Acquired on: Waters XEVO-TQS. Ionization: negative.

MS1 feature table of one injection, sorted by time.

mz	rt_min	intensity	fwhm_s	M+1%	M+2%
204.927	12.18	2.5e6	47	-	-
454.078	12.18	2.0e6	29	-	-
185.080	12.18	1.7e6	13	-	-
172.660	12.23	7.0e6	119	-	-
265.041	12.23	4.5e6	108	-	-
325.345	12.23	4.4e6	69	-	-
324.897	12.23	4.3e6	95	-	-
424.952	12.23	3.5e6	40	-	-
77.265	12.23	3.4e6	66	-	-
324.577	12.23	2.9e6	29	-	-
420.599	12.23	2.9e6	76	-	-
296.986	12.23	2.2e6	84	-	-
179.703	12.23	2.1e6	32	-	-
297.050	12.23	1.8e6	18	-	-
94.680	12.27	1.0e7	140	-	-
95.256	12.27	7.6e6	121	-	-
265.361	12.27	4.8e6	103	-	-
421.176	12.27	4.4e6	63	-	-
420.919	12.27	4.0e6	26	-	-
157.231	12.27	3.9e6	187	-	-
157.295	12.27	3.3e6	45	-	-
117.217	12.27	3.3e6	16	-	-
399.027	12.27	3.0e6	66	-	-
136.232	12.27	2.6e6	29	-	-
269.074	12.27	2.6e6	18	-	-
241.034	12.27	2.6e6	21	-	-
338.533	12.27	2.5e6	24	-	-
253.326	12.27	2.4e6	21	-	-
205.055	12.27	2.1e6	16	-	-
95.064	12.32	1.0e7	137	-	-
94.488	12.32	6.9e6	87	-	-
118.753	12.32	6.5e6	71	-	-
119.201	12.32	6.4e6	129	-	-
118.945	12.32	6.3e6	103	-	-
119.073	12.32	6.0e6	142	-	-
118.689	12.32	5.6e6	53	-	-
135.975	12.32	3.7e6	161	-	-
147.115	12.32	2.2e6	29	-	-
264.977	12.36	4.3e6	140	-	-
254.542	12.36	4.2e6	95	-	-
